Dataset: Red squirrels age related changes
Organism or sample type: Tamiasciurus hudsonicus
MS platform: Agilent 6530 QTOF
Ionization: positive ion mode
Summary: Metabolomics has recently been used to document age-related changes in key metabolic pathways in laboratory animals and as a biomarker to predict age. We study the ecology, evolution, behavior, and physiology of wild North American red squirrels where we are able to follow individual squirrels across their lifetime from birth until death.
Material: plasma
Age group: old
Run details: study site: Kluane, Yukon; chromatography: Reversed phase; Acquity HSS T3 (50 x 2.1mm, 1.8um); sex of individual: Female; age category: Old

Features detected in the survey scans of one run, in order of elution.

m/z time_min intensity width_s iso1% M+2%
591.262 24.39 4.2e3 8 - -
361.168 24.39 4.1e3 4 25 46
803.038 24.39 3.2e3 4 - -
811.027 24.40 5.9e3 13 - -
720.553 24.42 4.6e3 2 42 -
740.526 24.42 4.3e3 2 - -
790.043 24.43 4.4e3 5 - -
777.542 24.51 1.3e4 4 94 -
716.524 24.51 8.9e3 4 42 12
478.330 24.51 9.8e3 4 27 6
790.549 24.51 6.9e3 5 - -
786.536 24.51 6.7e3 3 85 -
407.750 24.51 4.9e3 4 51 -
591.263 24.51 4.8e3 5 48 -
854.568 24.51 3.7e3 4 58 -
804.556 24.52 1.2e4 12 77 -
793.579 24.52 1.1e4 4 43 -
145.955 24.52 4.1e3 5 10 18
756.556 24.52 3.2e3 6 - -
125.986 24.53 1.7e4 5 - -
143.959 24.53 1.3e4 4 - -
802.548 24.53 1.1e4 3 95 -
184.986 24.53 1.0e4 5 10 40
168.982 24.53 8.4e3 5 - -
84.960 24.53 7.8e3 5 - -
812.035 24.53 5.9e3 3 - -
806.052 24.53 4.3e3 4 - -
743.601 24.53 4.2e3 4 62 21
814.564 24.53 3.9e3 4 - -
99.969 24.53 3.8e3 5 - -
423.769 24.54 1.9e4 3 50 -
772.581 24.54 1.0e4 6 - -
361.167 24.54 3.8e3 4 - -
141.960 24.54 3.7e3 5 - -
820.582 24.55 6.1e3 4 - -
827.555 24.55 5.8e3 4 72 -
818.564 24.55 3.8e3 4 69 -
768.574 24.56 9.9e3 4 48 -
815.555 24.56 7.5e3 3 84 -
824.545 24.56 4.1e3 4 85 -
791.047 24.56 3.5e3 5 - -
746.570 24.56 2.3e4 4 48 14
766.542 24.56 1.7e4 4 51 -
803.556 24.63 1.5e4 7 99 -
790.572 24.63 1.2e4 8 52 -
812.547 24.63 9.6e3 6 77 -
419.756 24.63 3.5e3 5 69 -
765.526 24.63 3.3e3 3 - -
504.346 24.64 1.1e4 8 32 7
764.526 24.64 6.9e3 4 45 -
337.168 24.64 6.5e3 11 23 47
617.278 24.64 5.5e3 10 41 16
805.059 24.64 3.9e3 8 - -
143.959 24.65 1.6e4 4 7 43
184.985 24.65 1.3e4 3 - -
842.569 24.65 5.8e3 4 57 -
99.970 24.65 5.7e3 3 - -
420.757 24.65 5.5e3 7 52 -
385.280 24.65 5.3e3 5 51 -
412.771 24.65 4.9e3 6 33 -
777.066 24.65 4.4e3 5 108 -
168.983 24.66 1.1e4 4 19 5
84.960 24.66 1.0e4 4 - -
186.981 24.66 5.7e3 3 - -
141.960 24.66 5.0e3 4 - -
140.995 24.66 4.4e3 4 - -
478.331 24.66 3.5e3 4 - -
127.957 24.66 3.4e3 3 - -
748.546 24.66 4.0e3 5 - -
423.769 24.66 3.8e3 5 60 -
381.352 24.66 3.6e3 5 - -
858.600 24.67 1.3e4 7 52 19
718.574 24.69 6.3e3 5 56 18
925.514 24.69 3.6e3 6 70 29
788.573 24.70 1.7e4 5 - -
789.564 24.70 6.9e3 4 - -
856.583 24.71 1.5e4 6 57 -
635.464 24.71 5.4e3 4 47 -
591.264 24.71 6.8e3 7 38 15
724.527 24.73 5.8e3 6 49 27
792.587 24.74 2.1e4 4 57 -
816.583 24.74 1.1e4 6 48 -
417.769 24.75 4.0e3 4 61 -
823.591 24.75 3.9e3 10 - -
742.572 24.76 1.9e4 4 45 19
386.761 24.76 3.8e3 4 42 -
424.777 24.76 1.0e4 4 53 -
814.587 24.76 3.5e3 4 64 -
764.555 24.76 3.3e3 3 47 -
791.560 24.77 5.0e3 3 81 -
337.167 24.77 4.4e3 3 - -
492.348 24.77 3.9e3 4 - -
820.058 24.77 3.3e3 7 63 -
405.770 24.78 1.2e4 4 57 -
798.059 24.79 5.3e3 4 - -
730.542 24.80 3.9e3 5 - -
803.558 24.83 1.0e4 5 92 -
619.295 24.83 3.8e3 5 40 12
420.756 24.84 8.1e3 6 59 -
813.046 24.84 5.2e3 4 51 -
790.562 24.85 6.1e3 10 - -
506.362 24.85 3.8e3 6 - -
817.064 24.85 3.6e3 10 - -
412.771 24.85 3.5e3 6 35 -
742.542 24.86 1.8e4 4 45 -
790.575 24.86 6.7e3 5 - -
421.758 24.86 4.3e3 6 50 -
814.569 24.86 3.9e3 5 - -
758.613 24.86 1.6e4 3 37 -
791.562 24.86 9.4e3 4 67 -
801.047 24.86 3.5e3 7 93 -
818.604 24.87 1.0e4 4 53 -
750.544 24.87 4.6e3 5 50 -
787.578 24.91 4.1e3 3 - -
788.548 24.92 8.1e3 5 81 -
781.057 24.92 4.6e3 5 39 -
407.757 24.92 3.4e3 7 59 -
779.557 24.93 1.9e4 4 84 -
339.183 24.93 7.6e3 7 25 39
718.538 24.93 5.5e3 5 44 13
771.572 24.93 4.5e3 6 88 -
780.581 24.94 2.2e4 3 44 -
478.330 24.94 1.6e4 7 30 7
591.262 24.94 5.8e3 7 44 18
766.572 24.94 5.8e3 8 - -
421.266 24.94 5.1e3 7 64 -
860.613 24.94 4.9e3 14 56 -
802.570 24.95 4.9e3 5 63 -
726.544 24.95 4.3e3 4 46 22
805.066 24.95 3.3e3 5 - -
141.959 24.96 6.9e3 8 - -
143.959 24.96 2.2e4 8 - -
184.985 24.96 1.9e4 8 - -
99.969 24.96 7.7e3 8 - -
817.064 24.96 7.3e3 5 - -
733.619 24.96 6.9e3 5 - -
127.957 24.96 4.5e3 8 - -
173.962 24.96 3.8e3 7 - -
116.986 24.96 3.3e3 7 - -
84.960 24.97 1.6e4 8 - -
820.072 24.97 3.9e3 5 - -
825.565 24.97 3.7e3 5 - -
826.055 24.97 3.3e3 5 117 -
169.984 24.97 3.3e3 8 - -
819.587 24.98 5.4e3 6 - -
425.769 24.98 4.1e3 4 50 -
748.587 24.99 9.6e3 3 - -
445.764 24.99 4.3e3 5 59 -
385.168 24.99 3.3e3 5 27 40
168.983 25.00 1.5e4 8 - -
506.362 25.00 8.8e3 7 32 -
140.995 25.00 6.7e3 8 - -
416.780 25.00 6.7e3 5 47 -
853.571 25.00 6.2e3 4 104 -
619.295 25.00 5.3e3 7 44 19
844.573 25.00 4.7e3 5 - -
862.563 25.00 3.5e3 2 84 -
145.954 25.01 9.2e3 8 - -
186.981 25.01 7.7e3 8 14 -
814.550 25.01 1.0e4 2 51 -
756.583 25.01 7.1e3 7 - -
445.368 25.01 4.6e3 4 - -
833.070 25.01 4.1e3 3 76 -
822.597 25.02 1.1e4 7 51 33
767.601 25.02 6.0e3 4 - -
830.573 25.02 4.6e3 7 47 -
774.597 25.02 4.6e3 4 58 -
412.777 25.03 1.6e4 3 56 -
820.582 25.03 1.5e4 8 61 -
504.346 25.03 6.2e3 3 - -
805.571 25.03 4.2e3 3 - -
637.481 25.04 5.3e3 3 46 -
424.776 25.05 1.6e4 3 57 -
829.572 25.05 6.8e3 6 106 -
818.069 25.05 5.9e3 4 42 -
839.059 25.06 3.7e3 7 99 -
769.558 25.10 5.5e3 4 - -
726.545 25.21 5.7e3 4 51 -
815.059 25.21 5.6e3 8 98 -
798.599 25.22 1.9e4 7 52 -
805.573 25.22 1.4e4 6 102 -
766.540 25.22 7.9e3 4 47 -
770.600 25.22 5.4e3 5 - -
818.069 25.22 3.6e3 6 - -
832.584 25.23 2.1e4 12 58 -
421.765 25.23 5.5e3 11 50 -
420.764 25.23 4.0e3 8 53 -
506.361 25.24 1.1e4 9 35 8
782.597 25.24 8.2e3 4 54 -
820.591 25.24 6.0e3 5 - -
434.275 25.24 4.0e3 11 - -
830.579 25.25 5.3e3 7 91 -
840.612 25.25 3.8e3 5 - -
720.592 25.26 1.1e4 5 50 15
771.624 25.26 6.4e3 4 - -
437.786 25.26 6.1e3 4 57 -
794.593 25.26 7.4e3 12 53 -
772.615 25.26 3.4e3 6 39 -
760.591 25.27 5.6e3 10 45 19
817.656 25.27 5.6e3 3 - -
